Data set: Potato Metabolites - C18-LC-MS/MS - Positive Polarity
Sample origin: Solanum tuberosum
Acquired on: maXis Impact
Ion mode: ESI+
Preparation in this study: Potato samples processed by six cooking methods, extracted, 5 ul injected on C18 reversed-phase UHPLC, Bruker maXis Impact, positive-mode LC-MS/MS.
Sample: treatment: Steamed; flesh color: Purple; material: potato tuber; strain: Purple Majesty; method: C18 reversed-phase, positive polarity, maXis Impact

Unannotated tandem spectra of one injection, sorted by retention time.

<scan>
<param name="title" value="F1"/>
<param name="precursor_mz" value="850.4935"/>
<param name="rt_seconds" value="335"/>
<mz>848.4838 850.4936</mz>
<intensity>81 10000</intensity>
</scan>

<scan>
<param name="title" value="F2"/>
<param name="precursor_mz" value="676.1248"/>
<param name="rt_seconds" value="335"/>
<mz>129.1006 136.0751 137.1313 147.1133 171.1108 183.1494 185.1647 186.1683 189.1094 199.1053 200.1121 201.1236 211.1408 213.1602 227.1019 228.1082 229.1170 253.1908 261.2171 279.2333 280.2298 298.2452 301.1518 326.1726 340.1842 489.2140 595.0663 621.3633</mz>
<intensity>1923 5737 1277 1549 1406 1721 10000 1937 1406 4807 1377 1995 2180 5669 8608 1320 1908 1334 1578 8062 2023 1406 1334 2698 1536 1292 2583 1292</intensity>
</scan>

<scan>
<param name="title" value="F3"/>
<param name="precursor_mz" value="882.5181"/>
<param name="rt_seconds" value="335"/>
<mz>84.0835 129.1005 136.0768 147.0454 147.0662 200.0515 213.1625 230.1107 244.0897 325.1143 430.1437 457.2188 478.2476 560.1967 684.3699 768.8784 772.0803 792.7921 795.4336 851.4608 854.4377 862.4831 868.5080 869.5103 870.5115 879.4199 880.9457 882.5167</mz>
<intensity>279 407 517 677 348 252 307 348 256 242 448 302 242 265 320 307 256 275 261 293 256 242 933 782 425 252 288 10000</intensity>
</scan>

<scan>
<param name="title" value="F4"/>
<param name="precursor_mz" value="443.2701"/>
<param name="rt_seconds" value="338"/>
<mz>85.0288 129.0537 398.3412 399.3445 400.3492</mz>
<intensity>653 524 10000 3484 679</intensity>
</scan>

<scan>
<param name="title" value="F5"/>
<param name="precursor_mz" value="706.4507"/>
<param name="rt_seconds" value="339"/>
<mz>704.4312 706.4508</mz>
<intensity>122 10000</intensity>
</scan>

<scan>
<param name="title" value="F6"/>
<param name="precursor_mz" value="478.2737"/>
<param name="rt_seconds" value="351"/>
<mz>84.0820 85.0296 86.0976 98.0990 111.0461 120.0809 129.0522 129.1012 129.1251 139.0848 163.0134 173.1299 209.0898 215.0556 217.1331 218.1482 219.1488 226.1164 233.0634 233.1618 245.1259 247.1409 344.1920 359.1573 380.3241 381.1961 398.3411 399.3441</mz>
<intensity>410 820 730 432 629 469 677 1124 394 447 410 394 613 650 869 575 399 474 399 490 863 496 506 618 506 490 10000 3015</intensity>
</scan>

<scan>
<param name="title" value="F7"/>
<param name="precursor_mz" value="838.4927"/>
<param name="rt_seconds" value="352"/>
<mz>86.0965 101.0677 102.0563 109.1033 115.0388 121.0768 129.0989 157.0995 163.0551 173.1219 185.0436 185.1312 215.1367 219.0183 221.0960 226.1565 287.1978 299.0290 577.3718 642.3511 793.8280 822.4565 831.2901 831.6112 831.6513 835.4152 835.4501 838.4929</mz>
<intensity>65 65 89 89 68 95 88 102 66 68 73 73 71 66 67 67 71 90 73 72 82 72 68 67 71 78 73 10000</intensity>
</scan>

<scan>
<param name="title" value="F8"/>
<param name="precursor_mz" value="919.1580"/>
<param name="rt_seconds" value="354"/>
<mz>84.0798 86.0965 110.0754 129.0998 136.0730 137.0788 171.1172 183.1504 187.0682 211.1393 216.1440 233.1731 269.1761 286.1331 300.1489 303.0473 317.0661 318.0636 383.3320 530.2396 660.0792 812.9857 852.4944 891.4816 913.1429 914.7672 917.5062 919.1524</mz>
<intensity>1650 1856 1907 3015 2217 1521 1752 1985 2243 3301 1676 2011 1676 1881 2939 2552 1573 1521 1573 1856 1985 1650 1702 1933 1650 1804 1856 10000</intensity>
</scan>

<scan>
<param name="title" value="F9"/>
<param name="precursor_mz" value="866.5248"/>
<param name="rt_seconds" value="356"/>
<mz>136.0727 147.0416 155.1220 173.1286 175.0871 185.1599 186.0868 205.1385 217.1309 245.1249 283.1422 292.1001 301.1300 310.1223 317.0743 341.2089 460.2210 509.2751 526.3231 552.8316 554.2311 629.3154 658.3640 744.3340 863.1009 864.5109 864.8261 866.5238</mz>
<intensity>119 118 96 113 94 93 89 91 119 265 106 94 89 96 133 94 106 167 99 169 96 89 98 94 116 381 108 10000</intensity>
</scan>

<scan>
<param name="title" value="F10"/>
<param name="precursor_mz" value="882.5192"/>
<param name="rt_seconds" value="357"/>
<mz>84.0835 86.1006 110.0823 116.0733 127.1160 129.1045 141.0815 166.0919 185.1058 185.1671 204.1118 218.1599 219.1360 242.1139 381.1583 412.2645 455.7446 591.3198 621.6573 644.0403 676.3104 758.3188 820.9403 844.2390 880.1549 880.5045 880.8098 882.5197</mz>
<intensity>568 741 577 520 510 684 712 722 789 664 558 905 500 539 568 577 500 616 616 491 510 491 558 558 809 693 491 10000</intensity>
</scan>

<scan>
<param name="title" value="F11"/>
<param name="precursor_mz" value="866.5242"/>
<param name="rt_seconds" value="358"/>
<mz>86.0952 129.1014 138.0636 145.1034 166.0943 197.1386 204.0804 217.1339 230.1105 245.1275 247.1392 265.1526 297.1836 315.1995 316.2014 344.2059 389.2298 414.2084 498.3143 501.2970 509.2750 515.5854 622.2968 638.3506 825.3953 863.3929 864.5045 866.5229</mz>
<intensity>155 296 187 161 218 190 172 345 158 448 198 290 307 238 267 451 164 184 195 155 262 178 158 161 172 170 273 10000</intensity>
</scan>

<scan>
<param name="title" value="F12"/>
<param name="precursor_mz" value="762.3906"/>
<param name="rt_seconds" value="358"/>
<mz>97.0309 107.0486 147.1147 157.1331 185.1278 217.1353 219.1456 227.0645 243.1291 244.1351 245.1294 246.1802 256.0899 314.1745 342.0897 344.1927 360.1046 393.2486 394.2499 439.1511 463.2663 491.2631 492.3116 544.2237 588.3105 622.0289 736.4364 737.4340</mz>
<intensity>1766 1599 1742 6753 10000 2434 1957 1766 1647 1694 3962 2411 2603 4797 2888 3723 2698 2603 3293 1719 2029 2720 1599 1647 1766 6421 4822 4248</intensity>
</scan>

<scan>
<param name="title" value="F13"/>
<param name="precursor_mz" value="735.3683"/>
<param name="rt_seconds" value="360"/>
<mz>120.0796 129.1016 166.0856 214.1161 217.1336 218.1372 219.1527 230.0756 233.1648 235.1040 240.1353 245.1286 246.1311 247.1432 263.1018 265.1548 266.1568 316.2029 329.1454 344.1951 376.1875 458.1878 504.2794 509.2741 510.2783 515.7611 529.7629 701.3111</mz>
<intensity>4690 1376 3958 1418 7656 1344 1246 927 941 913 894 10000 1830 1473 1019 5181 931 1399 1646 4402 885 1589 931 3926 1571 950 2043 1501</intensity>
</scan>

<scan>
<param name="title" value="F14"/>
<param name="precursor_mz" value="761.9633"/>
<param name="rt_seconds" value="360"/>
<mz>86.0980 129.0994 155.0822 157.1313 173.1289 199.0733 199.1804 240.1693 245.1857 246.1834 268.1646 269.1714 353.2522 381.2472 394.1391 469.2047 512.3441 513.3467 554.8276 560.3280 583.3326 583.8134 585.3055 622.0230 625.8748 626.3804 639.8679 640.3720</mz>
<intensity>3240 2283 5840 1488 5244 1210 1387 3936 5752 2119 10000 1917 2649 2725 1311 1954 4717 2056 1552 1538 2408 1526 1273 2434 1450 1324 2231 1438</intensity>
</scan>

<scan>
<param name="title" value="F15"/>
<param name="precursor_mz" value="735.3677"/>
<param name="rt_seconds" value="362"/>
<mz>120.0803 136.0733 166.0837 166.1098 182.0806 186.1219 214.1157 217.1319 218.1351 245.1286 247.1447 263.0981 265.1561 329.1385 344.1955 345.2025 373.2086 390.2679 459.2109 509.2761 530.2590 589.2984 602.2478 603.2812 621.9400 622.0256 639.3538 701.3084</mz>
<intensity>5098 2161 2039 1699 2888 2622 2742 10000 2815 9731 1990 2281 5098 3154 4004 1748 1918 3010 1675 3301 1893 2379 1869 1942 2257 4392 1699 3301</intensity>
</scan>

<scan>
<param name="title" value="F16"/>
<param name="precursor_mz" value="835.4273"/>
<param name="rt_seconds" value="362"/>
<mz>120.0804 166.0860 173.1277 183.1114 201.1221 217.1328 218.1367 219.1492 245.1282 246.1324 247.1443 265.1539 266.1552 282.1810 316.2013 344.1962 345.2002 509.2744 510.2767 511.2832 559.2810 573.2751 629.8172 630.3188 658.3025 703.3538 752.8846 753.3865</mz>
<intensity>1902 1288 1626 1736 3416 6357 709 1027 10000 2488 1294 4087 778 1824 851 4619 1052 7725 2289 684 895 902 994 925 877 1194 961 909</intensity>
</scan>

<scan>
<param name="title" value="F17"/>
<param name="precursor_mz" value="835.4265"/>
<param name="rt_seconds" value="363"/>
<mz>120.0799 166.0850 173.1279 183.1120 201.1223 217.1340 218.1364 219.1459 230.0765 245.1280 246.1304 247.1409 265.1532 282.1804 316.2042 344.1961 345.1962 359.1201 509.2745 510.2772 510.7495 511.2692 529.2647 573.2775 629.8144 630.3215 752.8912 753.3915</mz>
<intensity>1956 1324 2583 1243 2505 6069 1560 1137 650 10000 2031 851 3081 1121 1066 4902 1416 671 6001 1986 641 676 714 698 917 754 695 652</intensity>
</scan>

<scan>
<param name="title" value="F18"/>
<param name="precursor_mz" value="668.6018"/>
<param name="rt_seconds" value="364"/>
<mz>120.0794 129.1010 136.0746 173.1278 201.1259 217.1327 218.1483 219.1497 226.1176 233.1628 242.1850 244.1280 245.1281 246.1310 247.1428 254.1610 263.0983 344.1977 345.2035 367.2424 394.2148 411.2511 411.7527 491.2626 492.2696 576.3622 577.3624 604.3474</mz>
<intensity>6514 10000 8696 2324 2285 6318 4270 2559 1593 1880 1475 1554 6489 2991 2991 1763 1697 5459 1893 1736 1958 2375 2036 2964 1685 1671 1919 1736</intensity>
</scan>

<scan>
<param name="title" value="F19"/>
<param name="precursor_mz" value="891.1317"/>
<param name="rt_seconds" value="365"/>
<mz>120.0808 129.1012 130.1102 147.0380 201.1177 217.1315 218.1476 219.1515 242.1819 245.1279 247.1402 253.1906 331.2379 344.1971 415.3215 604.3415 636.2788 722.3869 786.8616 787.4136 795.3685 795.8771 795.9749 821.4898 822.5027 852.7991 869.3912 891.1295</mz>
<intensity>4697 8086 1492 1814 2258 2178 6372 1794 2622 2600 1915 1553 1936 3628 1472 1553 2258 1572 1915 1714 1693 2964 1633 2600 1472 1814 1492 10000</intensity>
</scan>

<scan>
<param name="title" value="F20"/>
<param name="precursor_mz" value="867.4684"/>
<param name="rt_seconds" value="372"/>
<mz>98.0619 109.1053 116.0702 137.0741 155.0864 173.1323 181.1219 187.1364 201.1201 207.1139 208.1116 227.0982 266.1623 344.1881 352.1855 502.8698 504.5789 597.3253 681.2104 685.3788 686.8997 721.1687 748.6578 769.3528 803.7517 854.8033 864.8256 867.4741</mz>
<intensity>2871 3169 3911 2377 3464 2673 3762 3665 3464 2773 3613 3020 2327 2426 2971 2573 2822 2524 2377 3069 2920 2476 3318 2625 2625 2426 2722 10000</intensity>
</scan>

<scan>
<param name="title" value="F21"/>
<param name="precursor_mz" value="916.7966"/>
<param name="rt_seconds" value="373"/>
<mz>86.0974 147.1154 185.1636 227.1752 228.1362 261.0940 301.1129 375.1284 487.3198 539.2396 574.7489 616.3663 631.7796 632.2825 673.3820 674.3879 697.2988 697.8005 761.8210 762.3192 772.4565 773.4598 809.8558 818.3599 861.4013 874.9020 900.5063 901.5262</mz>
<intensity>2627 3472 2551 3003 3059 2607 2515 2776 4915 2947 3245 2683 7822 3733 10000 3040 4109 2815 3528 3809 5010 2720 3076 5537 2571 3059 5254 3716</intensity>
</scan>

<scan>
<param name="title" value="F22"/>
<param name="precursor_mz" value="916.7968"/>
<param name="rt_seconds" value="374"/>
<mz>186.0838 199.0681 228.1346 246.0889 260.1938 270.1079 301.1153 315.1415 357.1730 487.3269 530.2356 530.7360 539.2398 554.2403 575.2488 631.7789 673.3852 688.2983 697.2993 697.7969 761.8240 762.3181 772.4583 773.4526 819.3605 861.3829 900.5153 901.5098</mz>
<intensity>2954 2981 3252 2874 4526 3958 3333 2764 3469 2874 3496 3550 3469 3225 3416 3984 10000 2656 2927 3279 5581 3958 4038 3901 3550 2847 7939 4172</intensity>
</scan>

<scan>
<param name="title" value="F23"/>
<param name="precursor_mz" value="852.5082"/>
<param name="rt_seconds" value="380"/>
<mz>120.0769 129.1198 136.0765 137.1371 141.1029 202.0773 216.0973 217.1357 230.1029 237.1401 251.1662 263.1060 276.1371 292.7564 372.1328 447.2383 463.2376 498.1861 543.2902 585.2917 598.6436 655.1541 737.9145 741.8519 820.4337 843.7599 850.5138 852.5119</mz>
<intensity>669 669 729 836 760 988 699 1140 942 684 1459 927 851 851 669 669 669 1125 775 806 669 806 806 669 669 806 729 10000</intensity>
</scan>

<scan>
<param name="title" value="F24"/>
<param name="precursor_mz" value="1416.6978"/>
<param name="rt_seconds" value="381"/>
<mz>233.1641 244.0905 276.1313 325.1825 358.1361 398.2396 425.2433 538.3182 539.3107 540.2923 570.3035 635.3375 683.2931 764.3495 765.3665 782.3674 783.3662 784.3722 814.4700 895.4529 896.4660 1042.5265 1043.5172 1120.0828 1170.5825 1299.6234 1300.7073 1416.6936</mz>
<intensity>1560 1584 2080 1324 1277 1512 1348 1772 1560 1229 1229 1608 1608 1537 2080 3948 1300 1348 1277 3901 1608 2340 1512 1489 1655 2057 1512 10000</intensity>
</scan>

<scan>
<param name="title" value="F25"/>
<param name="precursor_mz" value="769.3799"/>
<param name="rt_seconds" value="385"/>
<mz>101.0721 118.0861 120.0788 165.1025 169.0971 183.1110 183.1449 212.0974 214.1183 229.1177 230.1169 233.1648 241.0813 244.0911 258.1060 276.1338 277.1333 326.1713 343.1662 357.1754 375.1857 405.1733 425.2378 457.1985 522.2546 523.2587 635.3417 765.3298</mz>
<intensity>2832 2013 4321 2563 1504 4482 2241 2483 6147 10000 1731 2161 1558 2981 3865 4912 1517 7300 3101 3799 1919 2000 2161 4524 2308 1771 1906 1825</intensity>
</scan>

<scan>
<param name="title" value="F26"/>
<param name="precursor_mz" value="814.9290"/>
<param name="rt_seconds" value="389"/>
<mz>101.0708 120.0795 165.1020 183.1140 185.1642 213.1598 229.1185 230.1151 233.1621 241.0792 244.0908 247.1290 258.1066 259.1045 276.1340 326.1703 327.2051 328.1899 357.1743 358.1408 375.1870 389.2186 397.2479 405.1783 425.2404 522.2513 538.3231 570.2819</mz>
<intensity>2136 10000 2273 5425 2803 4272 8682 2091 2637 3030 3501 2181 6528 1940 5093 3923 3274 1833 3289 2864 3120 2318 2122 2622 4304 3425 2257 4712</intensity>
</scan>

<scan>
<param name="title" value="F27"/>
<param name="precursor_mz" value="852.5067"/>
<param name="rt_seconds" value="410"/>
<mz>84.0816 113.0703 116.0702 120.0861 129.0986 147.0452 153.0629 157.0995 184.1602 215.1425 219.2095 244.0855 258.0602 267.0942 283.0034 311.9633 313.1550 315.8560 470.6834 506.7208 520.8724 524.3041 578.8632 715.2861 736.5374 811.9409 850.4992 852.5052</mz>
<intensity>798 1035 1016 925 835 925 817 871 1053 871 798 798 762 908 817 835 853 853 998 817 835 980 889 944 871 835 1379 10000</intensity>
</scan>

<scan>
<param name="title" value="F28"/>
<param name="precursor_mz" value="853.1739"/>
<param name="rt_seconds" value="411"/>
<mz>84.0816 84.1017 113.0703 116.0673 127.0472 147.0401 180.0549 216.1030 269.1225 284.1418 338.8036 346.1888 383.1794 385.2880 462.2707 489.3009 608.2703 657.8690 746.3986 754.0211 764.6284 773.7682 819.9434 826.9843 833.1655 840.8336 847.0314 851.5037</mz>
<intensity>10000 5325 7145 9611 6756 6883 5456 5325 7145 5325 5456 7406 5325 5194 5975 7011 5194 5325 6756 7661 5714 5975 6495 8834 5325 5714 5325 8445</intensity>
</scan>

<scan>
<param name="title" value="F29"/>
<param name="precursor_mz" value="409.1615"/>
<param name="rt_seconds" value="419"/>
<mz>98.0620 155.0106 157.0945 159.0921 164.9234 174.0992 186.1298 203.0649 221.1066 229.1013 231.0466 262.8898 264.2455 264.7823 268.8617 269.1976 292.9809 335.9368 341.2303 350.3039 362.9726 365.1274 409.1600</mz>
<intensity>904 629 609 648 668 629 668 1159 609 786 629 668 982 589 707 786 707 609 609 629 766 766 10000</intensity>
</scan>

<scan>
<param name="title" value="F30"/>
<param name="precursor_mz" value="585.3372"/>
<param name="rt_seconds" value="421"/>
<mz>88.0418 95.1035 99.0470 101.1097 102.0938 110.0712 115.0414 123.1149 133.0512 159.0648 174.0782 176.0975 202.1078 216.1233 217.1272 218.1246 242.1404 324.2222 326.2230 341.2677 371.2188 372.2247 429.2632 533.7388 538.3331 558.0111 572.2899 585.3389</mz>
<intensity>553 536 966 439 509 483 448 1669 474 1809 869 887 729 10000 746 711 500 518 571 457 913 597 457 518 948 1001 457 2028</intensity>
</scan>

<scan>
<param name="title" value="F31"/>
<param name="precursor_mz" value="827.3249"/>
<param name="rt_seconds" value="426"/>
<mz>84.0817 110.0775 119.0484 127.0405 129.1096 145.0615 153.0635 174.9845 207.1226 244.1322 287.1091 305.0902 310.0768 318.0615 381.2136 399.0772 425.1580 425.3134 426.1616 427.1549 568.3630 586.9089 645.0309 675.4109 716.3342 769.2595 785.4692 800.8461</mz>
<intensity>1062 792 1062 830 811 850 869 946 1197 869 946 792 792 792 1023 908 10000 850 6274 1853 850 946 1139 792 811 1100 830 1120</intensity>
</scan>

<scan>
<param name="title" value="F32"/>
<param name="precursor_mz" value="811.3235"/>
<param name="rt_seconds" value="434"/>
<mz>409.1635 410.1621 425.1367 426.1406 427.1392</mz>
<intensity>1592 380 10000 2375 1246</intensity>
</scan>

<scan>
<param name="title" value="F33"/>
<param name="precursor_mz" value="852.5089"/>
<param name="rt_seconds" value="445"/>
<mz>115.0473 120.0812 136.0780 158.0955 160.0792 166.0457 239.1467 240.1282 270.9654 293.1579 312.8455 316.1884 347.1589 348.0263 443.1956 447.0802 536.0750 642.9710 644.0100 654.4109 696.9315 705.1812 755.2393 813.4118 827.3391 829.8459 843.4534 852.5072</mz>
<intensity>919 1064 898 773 1440 793 877 939 1148 793 1044 939 960 856 835 814 835 939 1127 1482 877 856 1086 793 877 877 919 10000</intensity>
</scan>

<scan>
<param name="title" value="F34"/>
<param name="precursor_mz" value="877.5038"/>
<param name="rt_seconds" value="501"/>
<mz>104.1066 138.0544 181.0594 205.0558 269.9581 288.1813 343.1212 351.1526 365.1994 368.9327 483.2456 484.2470 511.1883 521.1626 533.8533 542.3298 587.9832 607.9906 649.3339 680.1988 685.9827 757.3768 764.8701 765.7226 792.9985 797.9616 812.1672 877.5004</mz>
<intensity>422 473 370 370 339 473 391 422 350 350 370 381 422 350 391 453 453 370 771 483 381 411 350 381 411 483 689 10000</intensity>
</scan>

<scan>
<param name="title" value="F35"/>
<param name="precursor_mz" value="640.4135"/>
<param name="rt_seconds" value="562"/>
<mz>154.9510 165.0913 180.0601 184.0548 192.1179 213.0940 248.0872 252.8672 253.0158 269.9875 279.0434 287.1493 325.0100 327.1536 334.8842 337.0636 371.1625 377.1277 389.9855 440.6998 462.8178 479.6724 480.3345 498.7448 545.8137 592.3448 603.3125 640.4108</mz>
<intensity>1505 1700 1602 4225 1456 2136 1602 1651 2039 1651 1505 1845 1748 1602 1554 1651 1942 1796 2331 1456 1456 1748 2039 1651 1942 1748 1554 10000</intensity>
</scan>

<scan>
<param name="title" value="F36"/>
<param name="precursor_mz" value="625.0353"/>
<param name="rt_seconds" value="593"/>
<mz>331.9536 393.9663 413.9750 415.9734 455.9855 457.9805 475.9954 477.9893 540.0042 541.0065 558.0181 622.0298 623.0297</mz>
<intensity>342 577 471 466 371 308 303 835 1462 564 611 10000 4260</intensity>
</scan>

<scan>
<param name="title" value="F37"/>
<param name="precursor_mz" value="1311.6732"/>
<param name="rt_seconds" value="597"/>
<mz>162.0753 163.0844 261.0390 262.0399 266.8441 298.2709 324.1308 325.1302 356.2797 377.0815 437.0655 438.0725 475.0547 502.5133 552.4980 553.4980 553.5701 554.5056 569.3635 598.1395 599.1397 760.2007 761.2021 1015.1262 1149.6296 1150.6313 1151.6198 1311.6713</mz>
<intensity>1500 761 2021 598 446 554 489 500 446 424 468 641 424 424 10000 4717 554 630 478 2347 652 1098 935 435 2445 1326 1467 1239</intensity>
</scan>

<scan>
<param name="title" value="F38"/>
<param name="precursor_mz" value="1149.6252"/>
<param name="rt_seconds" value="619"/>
<mz>114.0578 162.0754 261.0376 262.0352 262.2489 290.1224 298.2780 314.2780 437.0729 534.4861 552.4986 552.8998 553.5051 554.5084 570.5298 598.1368 599.1423 812.5515 1149.6326</mz>
<intensity>349 1464 1512 382 421 360 737 415 1027 432 10000 300 3196 961 333 1835 579 328 2415</intensity>
</scan>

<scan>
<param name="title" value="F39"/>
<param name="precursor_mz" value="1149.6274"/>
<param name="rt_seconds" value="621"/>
<mz>162.0752 261.0367 280.2633 552.4979 553.5021 554.5034 598.1369 599.1375 1149.6304</mz>
<intensity>1555 1310 397 10000 3372 558 1469 381 1562</intensity>
</scan>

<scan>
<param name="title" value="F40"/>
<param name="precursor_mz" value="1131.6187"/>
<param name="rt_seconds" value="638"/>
<mz>144.0676 162.0748 163.0779 245.2296 261.0356 262.1360 262.2551 263.2560 274.9865 296.2589 338.1031 516.4749 517.4774 518.4887 533.3990 534.4858 535.4883 536.4941 580.1509 598.1351 599.1396 716.3290 776.4990 841.9989 952.5410 953.5382 954.5571 1131.6331</mz>
<intensity>651 1210 742 1028 4041 756 3403 1633 620 651 711 4463 2603 1346 681 10000 4856 1028 620 1770 938 605 756 620 2012 908 635 1907</intensity>
</scan>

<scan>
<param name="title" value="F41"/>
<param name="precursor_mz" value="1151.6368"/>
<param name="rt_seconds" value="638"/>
<mz>98.9837 126.0541 144.0676 162.0777 163.0810 203.0592 219.2096 261.0358 282.2879 300.2961 303.0896 366.8887 459.0533 536.5020 554.3528 554.5143 555.5167 555.6053 556.5289 598.1360 599.1373 620.1229 675.3128 726.6152 814.5608 1019.9532 1024.4032 1151.6483</mz>
<intensity>373 348 467 950 679 356 373 1154 568 1086 356 356 958 356 500 10000 3655 534 1553 967 424 627 399 399 534 365 416 2002</intensity>
</scan>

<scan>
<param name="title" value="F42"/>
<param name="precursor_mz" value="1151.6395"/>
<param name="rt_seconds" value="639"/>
<mz>104.0742 142.9369 162.0755 261.0383 282.2765 300.2884 338.1030 339.1113 437.0646 438.0620 479.1591 536.4996 554.5142 554.8164 555.5134 555.7023 555.8332 556.5224 557.5174 558.6870 561.5245 598.1360 599.1415 600.1213 620.1077 907.4692 1151.6476</mz>
<intensity>383 592 715 2593 707 743 419 339 419 318 354 368 10000 361 4714 404 448 873 325 325 354 2405 650 469 743 318 2108</intensity>
</scan>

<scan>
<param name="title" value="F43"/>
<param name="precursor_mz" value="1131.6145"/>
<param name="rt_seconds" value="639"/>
<mz>84.0489 98.0561 162.0773 209.0558 260.0989 261.0403 262.2491 266.2501 514.8501 516.4794 517.4795 534.4862 535.4970 536.4968 584.9164 589.8945 598.1378 599.1330 723.9699 760.8835 776.5125 861.7416 890.3364 896.5947 952.5406 1050.5043 1113.5841 1131.6130</mz>
<intensity>1608 893 3240 1531 969 2168 4312 893 995 6890 2219 10000 5918 3137 1608 1199 2754 1276 969 919 1913 969 1021 1046 1837 919 1454 5127</intensity>
</scan>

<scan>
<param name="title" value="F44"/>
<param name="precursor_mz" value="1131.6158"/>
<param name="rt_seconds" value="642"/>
<mz>162.0750 245.2248 261.0373 262.0415 262.2524 263.2543 296.2574 338.1133 437.0674 516.4757 517.4802 518.4816 534.4877 535.4897 536.4956 598.1365 599.1375 776.5026 777.5126 952.5336 953.5408 1131.6169</mz>
<intensity>3330 354 2915 406 3584 623 360 337 479 5762 2086 475 10000 3423 896 2915 728 648 583 1479 553 2651</intensity>
</scan>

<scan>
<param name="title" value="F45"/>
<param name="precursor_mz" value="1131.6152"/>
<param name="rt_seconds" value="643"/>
<mz>162.0755 245.2268 261.0367 262.0400 262.2528 263.2551 272.2575 292.2604 296.2605 338.1051 516.4774 517.4800 518.4869 534.4860 535.4917 536.4963 598.1359 599.1411 776.5059 952.5352 953.5444 1131.6213</mz>
<intensity>2063 342 3491 327 2913 837 468 323 569 337 4939 2339 389 10000 3418 576 2272 662 748 1046 551 2029</intensity>
</scan>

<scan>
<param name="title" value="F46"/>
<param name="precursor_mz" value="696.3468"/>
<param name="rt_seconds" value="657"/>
<mz>147.1163 337.0240 393.0863 525.1782 526.1774 581.2415 582.2509 583.2465 637.3034 638.3063 659.2866 660.2914</mz>
<intensity>486 528 1263 1335 486 5317 1538 397 3772 1227 10000 432</intensity>
</scan>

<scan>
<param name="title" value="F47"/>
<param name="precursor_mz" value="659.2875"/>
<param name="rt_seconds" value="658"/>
<mz>130.0705 133.0834 169.0752 239.0546 285.1250 295.1189 309.1499 338.0309 391.1635 393.0858 394.0883 471.1325 525.1782 527.1821 527.2528 528.1956 581.2411 582.2443 583.2463 584.2517 584.3061 597.9968 605.4495 638.3050 639.3096 640.3111 656.9349 659.2874</mz>
<intensity>126 130 90 105 126 115 128 160 164 111 222 119 209 143 111 102 318 188 582 258 100 122 107 147 552 348 92 10000</intensity>
</scan>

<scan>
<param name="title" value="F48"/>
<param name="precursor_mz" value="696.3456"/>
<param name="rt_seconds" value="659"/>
<mz>118.0893 147.1186 227.0511 239.0460 295.1205 308.1962 337.0218 393.0897 394.0831 418.8919 485.4736 525.1837 526.1806 562.2883 581.2438 582.2514 637.3085 638.3119 639.3129 641.6882 659.1401 659.2867 659.4651 660.2874 663.3555 676.9625 677.2980 693.4509</mz>
<intensity>357 617 373 471 406 325 552 925 341 316 333 2240 333 341 5527 2200 3076 1323 731 430 422 10000 390 357 414 471 365 316</intensity>
</scan>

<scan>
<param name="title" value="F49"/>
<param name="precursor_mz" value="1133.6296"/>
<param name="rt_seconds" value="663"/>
<mz>109.0244 162.0781 173.0827 193.1501 258.1017 261.0351 264.2691 265.2699 269.8168 272.2553 296.2559 418.8998 518.4925 518.6060 519.4985 520.4956 534.4844 536.5032 536.5876 537.5080 538.5164 598.1385 740.4927 778.5226 954.5516 955.5673 972.5835 1133.6245</mz>
<intensity>501 3586 511 451 461 4458 4028 762 481 591 571 451 6343 511 1443 601 481 10000 822 3418 1603 2114 471 1162 1483 1293 541 2595</intensity>
</scan>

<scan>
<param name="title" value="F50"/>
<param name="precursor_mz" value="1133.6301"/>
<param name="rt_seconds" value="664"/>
<mz>95.0983 110.0566 162.0752 217.1976 261.0347 262.0355 262.2539 264.2693 265.2707 276.2696 296.2522 477.1415 517.4727 518.4903 519.5005 520.5181 534.4891 536.5048 536.5817 537.5063 538.5089 598.1379 599.1417 778.5212 954.5499 955.5564 1115.6484 1133.6355</mz>
<intensity>509 590 4226 554 4182 608 626 2512 1287 572 885 536 509 6338 2217 1313 545 10000 482 4387 858 1903 1349 1555 911 1010 545 3101</intensity>
</scan>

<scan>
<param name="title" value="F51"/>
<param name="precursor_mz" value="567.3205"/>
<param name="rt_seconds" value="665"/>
<mz>87.0539 93.0688 98.0620 107.9640 111.1062 114.0641 144.0634 162.0500 162.0767 163.0843 176.0618 183.0986 261.0349 262.2465 264.2691 265.2723 278.2437 282.2795 296.2582 299.3078 310.3051 337.8637 488.4954 518.4906 519.4974 520.4927 528.6108 536.5005</mz>
<intensity>952 754 581 668 692 581 680 470 1755 1100 482 544 1434 507 10000 2213 754 668 655 519 890 643 668 2559 1224 668 507 767</intensity>
</scan>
